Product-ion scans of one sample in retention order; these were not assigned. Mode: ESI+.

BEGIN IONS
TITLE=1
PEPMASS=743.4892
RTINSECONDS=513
743.4880 100
117.0969 6
175.1380 5
389.2555 4
233.1787 4
651.3922 3
186.1303 3
709.4393 3
157.1091 3
313.2024 3
477.2714 3
361.1887 3
157.1284 3
447.2959 2
563.3749 2
505.3391 2
419.2282 2
99.0873 2
593.3541 2
115.0815 2
103.0443 2
205.1147 2
END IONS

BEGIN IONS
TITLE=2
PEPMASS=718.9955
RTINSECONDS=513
117.0972 100
175.1383 100
233.1787 60
389.2538 57
186.1285 54
607.3650 49
157.1275 46
447.2966 43
549.3291 39
157.1092 39
433.2428 39
375.2025 39
103.0440 35
665.4140 33
505.3350 32
491.2853 32
115.0816 29
331.2131 27
692.4737 26
313.2011 22
666.4150 20
715.4808 20
END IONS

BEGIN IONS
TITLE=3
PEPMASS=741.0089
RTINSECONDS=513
117.0981 100
175.1390 69
737.4983 50
186.1285 47
157.1268 35
233.1808 34
389.2582 33
477.2715 28
447.2962 27
157.1126 26
115.0827 26
313.2041 25
709.4437 23
103.0441 23
215.1488 23
99.0869 23
108.0927 22
651.3938 22
535.3152 21
419.2251 20
205.1129 20
505.3362 19
END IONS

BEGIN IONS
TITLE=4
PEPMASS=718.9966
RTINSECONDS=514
117.0978 100
175.1381 76
389.2542 60
665.4050 44
233.1790 41
313.2007 41
157.1087 39
549.3243 37
433.2443 35
607.3719 35
447.2950 33
99.0867 32
375.2053 31
505.3326 30
103.0461 30
491.2861 28
715.4651 26
115.0807 25
161.0862 23
692.4706 22
186.1306 22
255.1584 22
END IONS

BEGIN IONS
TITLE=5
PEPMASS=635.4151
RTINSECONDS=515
635.4134 100
117.0978 34
505.3384 27
175.1384 25
447.2961 25
563.3787 21
313.2032 19
389.2545 18
621.4216 14
331.2121 13
506.3386 10
633.4192 9
157.1257 9
115.0806 7
632.4145 7
583.3345 6
99.0873 6
633.4619 6
390.2294 6
448.2626 5
233.1739 5
371.2445 5
END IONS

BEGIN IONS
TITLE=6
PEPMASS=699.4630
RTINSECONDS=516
699.4615 100
117.0973 8
175.1385 6
99.0883 4
697.4188 4
233.1809 3
117.0614 3
447.2557 3
563.3430 3
447.2915 3
389.2605 3
186.1300 3
505.3263 3
670.4598 3
115.0816 3
679.4370 3
177.1170 2
157.1111 2
697.7438 2
389.2203 2
639.4208 2
621.3780 2
END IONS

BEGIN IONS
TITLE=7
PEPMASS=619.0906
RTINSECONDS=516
447.2931 100
175.1380 100
117.0967 84
389.2536 79
133.0925 60
505.3383 54
233.1799 51
157.1271 48
481.2668 48
313.2032 48
542.3408 47
331.2125 45
617.3828 40
563.3793 39
177.1171 39
539.3007 39
87.0505 38
617.4219 36
166.0963 33
616.3893 29
615.7175 28
495.2550 27
END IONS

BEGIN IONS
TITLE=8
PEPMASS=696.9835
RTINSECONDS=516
175.1385 100
117.0968 80
233.1790 53
447.2983 48
505.2960 45
117.0620 40
389.2159 38
447.2628 38
99.0863 37
389.2487 37
133.0931 36
563.3527 32
108.0935 30
621.3856 30
157.1091 30
679.4374 29
670.4615 27
215.1450 22
671.4617 22
175.1027 21
622.3881 21
693.4495 21
END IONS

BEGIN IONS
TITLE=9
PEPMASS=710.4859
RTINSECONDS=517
117.0975 100
707.9691 88
707.4638 76
175.1375 68
99.0874 56
103.0452 44
708.4578 35
706.9543 35
157.1273 32
233.1780 32
389.2556 29
447.2914 28
133.0921 26
108.0928 26
433.2449 25
654.4344 25
707.2270 25
491.2863 24
505.3434 24
115.0822 24
186.1288 20
549.3293 20
END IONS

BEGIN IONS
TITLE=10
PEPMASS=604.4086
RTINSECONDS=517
447.2946 100
175.1371 85
389.2538 80
117.0965 72
133.0918 63
89.0658 54
601.3727 50
313.2029 50
157.1276 50
487.3302 42
505.3367 41
563.3712 40
462.2818 38
437.2424 36
115.0812 34
553.3240 33
404.2426 31
549.3389 30
331.2112 28
177.1164 28
157.1095 27
339.2214 27
END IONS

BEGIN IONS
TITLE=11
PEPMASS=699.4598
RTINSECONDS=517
699.4599 100
117.0972 5
175.1376 4
389.2501 3
670.4568 3
447.2606 3
117.0607 3
621.3937 3
505.3018 3
233.1795 3
563.3516 2
679.4340 2
447.2962 2
157.1267 2
670.9583 2
99.0864 2
331.2118 2
389.2217 2
186.1279 2
622.3841 1
157.1095 1
671.4576 1
END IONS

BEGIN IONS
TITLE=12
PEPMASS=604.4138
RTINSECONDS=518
117.0959 100
447.2952 79
175.1390 77
389.2559 58
563.3798 55
133.0909 53
505.3368 53
313.2007 45
115.0815 45
553.3192 44
375.2224 43
601.3759 39
177.1153 39
331.2142 37
437.2422 36
495.2812 35
448.2943 34
462.2807 32
601.7195 31
601.0576 30
157.1058 28
491.3025 26
END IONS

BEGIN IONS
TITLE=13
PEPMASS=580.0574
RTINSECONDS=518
577.0452 100
576.7127 79
577.3813 51
389.2538 28
577.7074 17
447.2943 17
331.2165 14
117.0980 14
371.2404 12
505.3325 12
390.2575 12
157.1076 11
313.1994 11
233.1802 11
363.1649 10
563.3810 9
177.1165 9
255.1568 8
175.1370 8
483.7906 8
479.2524 8
512.3068 7
END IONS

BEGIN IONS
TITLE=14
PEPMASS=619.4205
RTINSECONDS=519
117.0973 100
389.2561 68
597.3434 59
505.3387 56
321.2438 51
447.2936 48
175.1378 47
563.3792 44
99.0856 41
616.3961 40
616.0612 38
233.1777 35
448.3021 34
368.2153 33
157.1277 33
617.3940 33
455.2767 32
313.2026 31
539.3127 31
81.0369 30
481.2623 30
319.2302 30
END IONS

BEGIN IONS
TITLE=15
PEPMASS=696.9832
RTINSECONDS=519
117.0967 100
175.1376 89
447.2936 53
447.2607 52
389.2524 51
679.4262 50
157.1271 47
563.3421 46
670.4573 44
186.1300 43
505.3250 43
233.1787 42
505.2999 41
693.4656 41
621.3871 39
117.0611 39
389.2191 33
670.9617 30
99.0879 29
313.1986 28
371.2455 28
115.0824 24
END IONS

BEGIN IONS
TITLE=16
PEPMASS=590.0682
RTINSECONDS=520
447.2906 100
389.2555 89
313.2001 80
175.1374 71
331.2108 70
505.3383 67
117.0965 65
393.2145 64
133.0934 57
429.2784 46
411.2480 45
157.1290 43
587.0412 42
87.0538 41
233.1822 40
469.2924 38
498.3105 35
509.2921 35
556.3534 35
564.3848 34
587.5489 33
440.2707 32
END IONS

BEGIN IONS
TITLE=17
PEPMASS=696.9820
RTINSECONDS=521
693.4736 100
117.0974 64
175.1376 58
693.9768 45
447.2964 43
447.2617 40
679.4289 37
233.1802 35
670.4485 34
621.3830 32
389.2563 29
389.2187 26
670.9568 26
313.2014 25
563.3466 25
186.1284 25
157.1272 24
115.0804 24
157.1113 22
639.4228 21
133.0933 21
331.2119 21
END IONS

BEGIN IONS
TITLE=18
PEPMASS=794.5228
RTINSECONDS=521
794.5204 100
117.0971 8
175.1376 6
447.2938 5
186.1288 4
233.1779 4
389.2575 3
695.4168 3
579.3406 3
791.8488 3
157.1096 3
753.4557 3
463.2525 3
637.3771 3
791.5169 3
157.1280 2
115.0833 2
505.3379 2
521.2969 2
405.2115 2
99.0868 2
103.0467 2
END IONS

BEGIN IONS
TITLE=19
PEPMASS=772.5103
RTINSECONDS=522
772.5085 100
117.0976 8
175.1378 5
389.2548 4
233.1799 4
447.2947 4
593.3513 4
767.4796 3
157.1276 3
186.1296 3
157.1095 3
419.2268 3
563.3754 3
505.3356 3
709.4381 2
99.0871 2
535.3076 2
651.4008 2
477.2707 2
115.0820 2
621.4162 2
103.0468 2
END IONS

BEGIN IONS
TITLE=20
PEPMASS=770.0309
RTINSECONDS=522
117.0977 100
175.1382 94
505.3372 48
233.1814 47
651.3966 42
186.1286 41
447.2980 38
157.1272 36
419.2295 35
477.2688 34
115.0822 33
389.2575 32
709.4345 28
767.4794 27
291.2162 27
593.3537 27
535.3130 26
563.3785 24
99.0861 21
157.1097 21
205.1112 21
87.0503 20
END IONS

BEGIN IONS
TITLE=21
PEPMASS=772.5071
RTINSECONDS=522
772.5067 100
117.0970 7
175.1372 6
389.2527 4
99.0877 4
447.2942 4
767.4794 3
186.1287 3
709.4347 3
477.2665 3
233.1777 3
157.1075 3
103.0453 3
157.1268 3
651.3902 3
115.0818 3
361.1849 3
505.3369 2
593.3511 2
535.3076 2
563.3727 2
313.2009 2
END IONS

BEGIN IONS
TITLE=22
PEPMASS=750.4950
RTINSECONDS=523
750.4941 100
117.0968 9
747.4857 8
747.8208 8
748.1547 6
175.1368 5
389.2559 4
723.4507 4
447.2953 3
233.1785 3
157.1258 3
549.3268 3
665.4086 3
186.1287 3
433.2441 3
115.0814 3
607.3665 3
331.2111 2
505.3342 2
375.2008 2
157.1079 2
748.4954 2
END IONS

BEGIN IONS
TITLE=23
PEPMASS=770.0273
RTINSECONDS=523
117.0970 100
175.1383 80
157.1089 56
186.1282 44
447.2931 40
157.1280 39
389.2542 38
651.3943 36
233.1789 36
767.4759 36
115.0823 36
709.4303 34
766.5131 33
505.3360 31
419.2264 30
477.2708 27
103.0452 26
621.4163 23
593.3428 23
99.0860 21
563.3711 21
205.1125 20
END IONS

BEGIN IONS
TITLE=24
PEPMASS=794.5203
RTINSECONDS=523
794.5194 100
117.0965 8
175.1376 7
389.2501 5
233.1773 4
447.2975 4
753.4564 4
405.2106 4
695.4233 4
186.1303 3
157.1278 3
99.0867 3
157.1086 3
563.3765 3
579.3458 3
637.3775 3
791.8422 3
791.5126 3
147.0698 2
505.3354 2
103.0453 2
792.5219 2
END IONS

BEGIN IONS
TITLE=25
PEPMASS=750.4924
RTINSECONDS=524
750.4938 100
747.4850 7
747.8209 7
117.0970 6
748.1569 6
175.1375 4
447.2941 4
103.0449 4
491.2847 3
748.4877 3
665.4077 3
549.3211 3
157.1086 3
389.2502 3
186.1295 3
607.3617 3
233.1801 3
505.3370 3
433.2433 2
723.4584 2
157.1281 2
375.1988 2
END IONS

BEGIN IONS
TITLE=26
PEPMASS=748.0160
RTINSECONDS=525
117.0968 100
744.8465 94
175.1384 88
745.1799 83
745.5157 76
447.2937 52
233.1775 49
549.3247 43
389.2528 41
157.1274 39
607.3672 36
157.1090 36
186.1273 35
103.0456 35
665.4038 35
723.4465 32
433.2442 32
745.8415 29
99.0876 28
491.2819 27
505.3351 26
721.4852 24
END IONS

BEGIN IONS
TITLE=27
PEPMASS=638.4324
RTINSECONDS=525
117.0971 100
175.1371 66
133.0906 65
621.4150 53
447.2885 53
389.2501 46
635.4064 40
115.0811 40
233.1754 37
371.2414 36
157.1267 33
563.3771 33
636.1548 32
505.3291 32
635.7490 32
87.0514 31
144.0821 30
177.1162 28
455.2780 28
636.0790 28
89.0675 26
390.2628 25
END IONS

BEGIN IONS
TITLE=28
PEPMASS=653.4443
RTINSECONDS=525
117.0964 100
175.1371 92
447.2946 79
563.3806 63
389.2536 50
157.1279 47
505.3320 47
641.3746 42
233.1786 40
133.0919 39
331.2115 37
595.7282 35
99.0870 34
650.0903 32
89.0675 32
433.2691 28
595.4002 27
313.2017 25
621.4100 25
448.2646 25
255.1620 24
87.0513 23
END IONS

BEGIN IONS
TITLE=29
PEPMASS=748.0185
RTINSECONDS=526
117.0967 100
745.1832 96
745.5168 80
175.1384 78
744.8491 69
389.2553 39
723.4492 35
233.1784 35
433.2476 35
157.1263 33
157.1093 31
607.3736 30
745.8508 29
491.2895 28
665.4081 28
447.2983 27
115.0818 27
186.1299 26
375.2022 25
549.3284 25
746.1818 23
505.3394 21
END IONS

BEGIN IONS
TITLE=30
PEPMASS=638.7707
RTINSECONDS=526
117.0978 100
447.2940 75
563.3801 74
389.2553 69
133.0922 69
505.3390 69
115.0822 57
331.2053 54
175.1395 46
597.3508 41
636.4104 39
635.4111 38
621.4204 36
313.2000 33
429.2837 33
157.1289 33
99.0880 33
635.7476 32
177.1166 28
539.3011 27
481.2709 26
506.3382 26
END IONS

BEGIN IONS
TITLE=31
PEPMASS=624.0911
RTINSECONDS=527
621.4168 100
133.0923 96
447.2950 93
389.2567 86
117.0988 81
622.0247 79
505.3331 60
563.3797 58
175.1388 48
620.7308 39
611.3616 36
621.0685 34
87.0495 33
331.2090 33
553.3192 33
491.3123 31
177.1181 31
115.0809 31
567.3354 31
144.0837 29
375.2240 29
437.2393 29
END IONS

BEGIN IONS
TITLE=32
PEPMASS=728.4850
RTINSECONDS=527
728.4828 100
117.0968 8
175.1382 6
447.2973 5
447.2671 4
505.3315 4
389.2544 4
157.1273 4
233.1787 4
505.3065 3
563.3411 3
679.4346 3
99.0881 3
87.0508 2
115.0816 2
133.0919 2
699.4794 2
371.2409 2
117.0603 2
331.2071 2
186.1122 2
563.3776 2
END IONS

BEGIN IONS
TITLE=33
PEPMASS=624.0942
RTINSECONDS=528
117.0975 100
447.2935 78
622.0302 71
389.2567 70
621.4196 69
505.3351 57
175.1370 55
563.3787 45
133.0921 40
157.1270 40
433.2696 40
553.3260 37
313.2036 34
495.2756 33
611.3651 33
437.2380 32
233.1757 32
621.0750 31
99.0876 29
177.1172 28
404.2406 28
255.1608 27
END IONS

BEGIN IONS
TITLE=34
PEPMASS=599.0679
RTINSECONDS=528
596.0599 100
596.3945 95
596.7283 48
117.0978 28
175.1400 22
389.2539 19
597.0638 16
331.2121 12
505.3361 12
595.3316 11
447.2962 11
597.3906 10
313.1996 10
363.1656 10
233.1797 9
133.0935 9
595.7086 8
563.3677 8
103.0453 8
537.2915 7
390.2546 7
157.1305 7
END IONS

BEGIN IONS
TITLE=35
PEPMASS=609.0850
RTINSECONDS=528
389.2525 100
447.2944 70
117.0962 66
393.2165 65
505.3404 58
567.3409 57
175.1384 55
87.0518 54
606.3945 51
133.0922 43
331.2016 42
177.1175 41
233.1791 40
607.0655 40
563.3813 38
606.0592 36
186.1309 35
347.2119 35
313.2014 35
605.7178 34
157.1091 34
581.3140 31
END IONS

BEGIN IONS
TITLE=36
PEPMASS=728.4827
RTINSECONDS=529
728.4833 100
117.0972 7
175.1382 5
389.2548 4
447.2945 4
505.3073 3
447.2610 3
621.3847 3
505.3316 3
563.3492 3
233.1788 3
389.2214 3
699.9901 3
699.4803 2
117.0606 2
679.4290 2
157.1261 2
331.2099 2
186.1298 2
99.0870 2
115.0817 2
313.2019 2
END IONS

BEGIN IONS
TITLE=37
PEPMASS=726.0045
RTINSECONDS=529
175.1382 100
117.0968 98
679.4316 62
233.1807 62
447.2966 57
505.3086 55
157.1273 50
389.2535 49
563.3408 44
389.2188 40
621.3900 38
186.1273 37
447.2634 36
115.0815 34
722.4936 32
108.0924 32
699.4746 32
699.9831 31
117.0597 31
331.2143 30
331.1773 29
723.4800 29
END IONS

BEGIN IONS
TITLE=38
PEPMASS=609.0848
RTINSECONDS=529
447.2973 100
389.2551 96
505.3369 78
117.0964 71
175.1386 52
393.2109 43
177.1187 41
563.3704 38
133.0909 37
469.2897 35
567.3273 31
605.7244 30
498.3077 29
411.2528 27
509.3060 27
313.2039 27
331.2102 25
606.3776 25
87.0516 25
233.1788 24
99.0858 23
371.2345 23
END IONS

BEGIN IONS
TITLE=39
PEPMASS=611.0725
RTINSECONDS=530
611.0699 100
447.2979 13
389.2511 12
505.3369 10
117.0978 8
563.3767 8
175.1387 8
411.2512 7
157.1269 6
89.0676 5
609.0358 5
133.0912 5
331.2143 5
393.2126 5
87.0520 4
608.0485 4
440.2691 4
527.3361 4
448.2956 4
608.3845 4
509.2958 4
99.0849 4
END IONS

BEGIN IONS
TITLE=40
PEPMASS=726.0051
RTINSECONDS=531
117.0976 100
175.1386 81
722.4949 67
505.3001 57
679.4290 48
563.3430 47
389.2552 45
389.2181 45
447.2603 41
233.1789 40
447.2904 39
87.0519 37
157.1266 35
117.0601 34
157.1122 29
699.9745 29
99.0867 29
699.4834 29
115.0832 28
621.4014 28
331.2134 24
313.2040 23
END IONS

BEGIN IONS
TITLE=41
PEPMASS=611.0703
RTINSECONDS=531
611.0707 100
389.2546 15
447.2985 14
117.0972 14
505.3399 10
175.1389 9
563.3787 8
609.3652 7
133.0919 7
233.1781 5
313.2014 5
527.3375 5
567.3324 5
556.3542 5
585.3729 5
608.0458 4
393.2112 4
115.0804 4
411.2484 4
331.2103 4
451.2595 4
608.3832 4
END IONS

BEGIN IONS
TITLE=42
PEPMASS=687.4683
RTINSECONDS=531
175.1393 100
117.0968 91
133.0927 84
685.2114 71
684.4481 60
447.2920 54
629.7534 52
99.0875 51
177.1161 51
684.9620 50
684.1192 47
685.4622 47
630.0909 44
89.0665 41
389.2484 38
144.0835 37
405.2501 37
684.7762 36
115.0817 35
166.0938 35
685.9640 35
463.2858 34
END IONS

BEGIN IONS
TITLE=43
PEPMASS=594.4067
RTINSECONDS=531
117.0982 100
447.2948 87
505.3330 82
389.2530 80
175.1395 57
563.3757 51
581.3486 41
349.1918 37
133.0919 34
157.1274 34
591.3785 33
407.2311 29
418.2590 29
592.3810 27
99.0867 26
523.3152 22
313.2046 22
89.0672 21
591.0505 21
233.1814 19
144.0824 19
177.1149 19
END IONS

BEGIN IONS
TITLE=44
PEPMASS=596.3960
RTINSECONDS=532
596.3953 100
447.2943 21
389.2513 14
505.3380 12
175.1376 11
117.0972 11
581.3477 8
563.3739 8
99.0886 7
87.0518 7
313.2045 6
349.1872 6
331.2104 6
418.2540 5
133.0908 5
371.2431 5
89.0669 5
506.3356 5
157.1268 4
233.1835 4
594.0430 4
144.0840 4
END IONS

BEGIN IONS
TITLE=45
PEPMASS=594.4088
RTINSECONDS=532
447.2959 100
117.0973 92
389.2552 87
563.3748 60
505.3360 56
313.2037 51
175.1377 41
371.2445 41
591.3870 39
592.3792 37
407.2308 37
133.0921 35
591.7193 34
99.0873 34
506.3365 34
581.3519 34
591.8796 33
331.2129 30
349.1909 30
157.1282 30
591.0441 24
255.1623 23
END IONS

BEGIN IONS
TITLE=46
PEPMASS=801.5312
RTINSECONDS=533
801.5308 100
117.0967 7
175.1378 5
157.1090 5
389.2535 4
709.4369 4
233.1797 4
447.2960 3
186.1294 3
651.3987 3
767.4763 3
99.0874 3
419.2328 3
593.3534 3
505.3390 3
563.3778 2
313.2003 2
477.2689 2
535.3097 2
331.2145 2
361.1858 2
87.0508 2
END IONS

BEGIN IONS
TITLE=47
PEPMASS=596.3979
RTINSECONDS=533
596.3949 100
447.2896 16
389.2523 15
117.0969 11
505.3380 10
563.3733 8
133.0926 8
175.1395 8
115.0821 7
371.2381 6
581.3564 6
313.2059 6
331.2112 5
87.0518 5
349.1862 5
429.2888 5
523.3105 4
407.2301 4
233.1826 4
465.2707 4
506.3385 4
564.3796 3
END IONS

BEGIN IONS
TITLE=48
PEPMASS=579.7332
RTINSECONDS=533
117.0975 100
389.2533 89
447.2935 74
505.3339 60
175.1388 57
313.2018 50
371.2464 50
177.1173 49
363.2050 47
233.1783 46
299.1410 38
454.2895 32
305.1662 30
331.2145 30
577.0499 30
479.2798 29
429.2855 28
425.2603 27
563.3793 27
89.0661 26
564.3760 25
448.3015 24
END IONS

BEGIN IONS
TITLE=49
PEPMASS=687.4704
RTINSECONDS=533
117.0982 100
175.1393 78
99.0873 58
447.2953 53
629.4224 51
684.9597 50
389.2539 49
157.1291 48
233.1792 47
684.4434 45
133.0924 45
685.2122 45
505.3369 44
684.1099 44
685.4529 42
629.7530 42
177.1169 40
115.0816 39
685.7116 36
565.3503 32
685.4067 31
563.3818 30
END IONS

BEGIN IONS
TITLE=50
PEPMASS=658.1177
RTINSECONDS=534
117.0979 100
177.1170 60
133.0918 59
175.1375 48
655.0953 43
87.0515 42
654.7695 41
505.3365 39
389.2539 39
621.4182 36
447.2955 34
157.1269 34
115.0809 34
89.0669 33
655.4239 31
99.0881 29
405.2492 27
233.1810 24
600.3930 24
507.3179 22
637.4073 22
593.3914 21
END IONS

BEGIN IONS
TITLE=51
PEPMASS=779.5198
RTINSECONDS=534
779.5190 100
117.0969 6
175.1379 4
389.2518 4
447.2949 4
186.1298 4
233.1803 3
607.3732 3
433.2425 3
563.3743 3
549.3258 3
505.3381 3
723.4565 3
99.0873 3
157.1087 3
491.2859 2
157.1280 2
313.2025 2
621.4194 2
115.0820 2
103.0464 2
665.4115 2
END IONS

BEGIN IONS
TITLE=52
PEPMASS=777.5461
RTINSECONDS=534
117.0978 100
175.1388 69
447.2957 64
157.1280 56
389.2529 51
491.2856 38
233.1798 37
665.4123 36
186.1312 35
433.2421 35
723.4578 34
99.0871 32
505.3394 31
563.3773 30
549.3285 29
291.2202 26
679.4568 26
103.0464 26
115.0808 23
607.3645 23
215.1515 22
108.0922 21
END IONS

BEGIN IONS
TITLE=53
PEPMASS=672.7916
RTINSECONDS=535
670.4579 100
670.9595 74
669.4507 18
669.9497 13
117.0980 11
133.0915 8
447.2964 7
175.1382 7
505.3329 7
389.2502 6
87.0513 5
641.3734 5
99.0866 5
177.1175 5
563.3783 5
115.0816 5
157.1256 4
END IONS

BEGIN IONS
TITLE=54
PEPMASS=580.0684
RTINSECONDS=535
299.1444 100
447.2983 80
117.0976 58
505.3324 50
389.2531 47
563.3857 42
175.1378 35
157.1272 34
305.1633 33
313.1994 31
331.2138 26
577.3655 26
99.0894 26
577.0450 25
537.3281 24
429.2891 24
576.7142 24
115.0811 21
363.2015 20
421.2340 20
479.2848 20
506.3332 19
END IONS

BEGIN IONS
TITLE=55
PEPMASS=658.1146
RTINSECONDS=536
447.2942 100
117.0972 98
175.1373 75
389.2503 75
133.0920 55
563.3746 55
505.3363 53
177.1175 52
115.0799 51
233.1791 48
621.4209 45
597.3450 44
654.7651 43
655.0897 41
655.4256 39
186.1293 37
99.0863 37
539.3039 37
433.2741 33
656.3993 31
144.0842 28
655.3827 28
END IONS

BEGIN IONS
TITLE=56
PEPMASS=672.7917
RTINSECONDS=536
670.4567 100
670.9582 71
669.4447 19
117.0965 18
669.9517 13
505.3319 13
669.7582 13
175.1381 12
133.0909 11
447.2938 11
389.2557 9
233.1795 8
563.3778 8
89.0670 8
157.1266 8
583.3286 6
535.3429 6
621.4106 6
87.0525 6
331.2077 6
506.3055 6
99.0866 6
END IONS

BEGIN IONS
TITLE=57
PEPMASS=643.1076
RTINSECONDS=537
117.0971 100
447.2973 91
389.2539 64
177.1179 60
563.3762 53
175.1372 53
313.1992 48
99.0869 48
133.0916 46
640.4167 44
640.0750 42
437.2364 39
89.0676 36
505.3333 36
115.0807 35
87.0520 32
607.3834 32
621.4169 31
640.7567 29
641.4333 29
463.2926 28
331.2130 27
END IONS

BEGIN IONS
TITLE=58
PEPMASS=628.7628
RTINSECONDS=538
117.0967 100
175.1384 67
625.7469 56
625.4094 53
447.2948 52
505.3362 50
133.0914 47
177.1189 42
389.2516 42
99.0872 37
626.9264 32
626.4224 31
391.2360 30
626.0781 29
563.3720 28
371.2386 28
621.4019 28
115.0812 26
87.0513 25
157.1253 25
419.2642 24
448.2955 24
END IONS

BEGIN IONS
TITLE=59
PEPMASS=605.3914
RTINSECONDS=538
605.3907 100
447.2963 17
117.0971 13
175.1384 12
505.3369 10
389.2549 10
563.3713 9
133.0906 8
603.4086 7
87.0511 7
371.2424 6
551.3144 6
548.3359 6
461.2825 6
435.2258 5
103.0477 5
233.1791 5
377.1792 5
432.2563 5
403.2304 4
493.2597 4
157.1266 4
END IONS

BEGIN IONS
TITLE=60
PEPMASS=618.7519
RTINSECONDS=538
615.7414 100
615.4069 66
616.0775 45
616.4078 27
117.0973 15
447.2978 13
175.1389 11
389.2531 10
87.0516 7
563.3760 7
505.3409 7
331.2171 6
483.2928 6
421.2064 6
595.3401 6
133.0896 6
233.1791 6
157.1264 5
537.2943 5
313.2032 5
616.7458 5
144.0843 5
END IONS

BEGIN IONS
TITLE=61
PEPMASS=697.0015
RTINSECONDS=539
117.0962 100
175.1381 94
447.2958 79
505.3356 68
389.2538 67
693.7886 61
563.3757 55
693.4541 47
621.4171 46
233.1793 41
694.1266 33
679.4600 30
313.2010 28
157.1273 28
331.2145 27
564.3836 24
157.1094 24
448.2998 24
506.3365 23
108.0923 23
99.0857 23
694.4550 21
END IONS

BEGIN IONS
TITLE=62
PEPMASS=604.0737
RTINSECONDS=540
601.0647 100
600.7291 70
601.4000 42
117.0976 26
601.7339 18
389.2530 17
447.2932 16
175.1380 14
505.3387 12
87.0518 10
403.2335 9
157.1268 9
602.0674 9
331.2143 8
115.0819 8
377.1791 8
563.3746 8
255.1635 7
432.2581 7
435.2245 7
99.0866 7
313.2001 7
END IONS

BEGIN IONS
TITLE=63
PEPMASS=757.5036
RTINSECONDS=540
757.5024 100
117.0980 11
175.1378 9
447.2955 9
563.3671 6
233.1789 6
389.2517 6
505.3346 6
186.1296 6
679.4575 5
737.4893 5
621.4164 5
621.3917 4
157.1096 4
447.2598 4
99.0864 4
157.1275 4
505.3015 4
467.3102 4
313.2023 3
331.2093 3
115.0808 3
END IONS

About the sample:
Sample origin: Mus musculus
Mass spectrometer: impact
Preparation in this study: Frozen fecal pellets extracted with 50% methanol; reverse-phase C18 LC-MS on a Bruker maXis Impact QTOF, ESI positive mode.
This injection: method: LC-MS C18 positive ESI, maXis Impact; infection phase: post; health: Chagas disease (infected); treatment: Trypanosoma cruzi infection (CL+Luc); extract: 50% methanol; material: feces; time: day 24 post-infection; latitude and longitude as deposited: 32.84 N, 117.26 W
MassIVE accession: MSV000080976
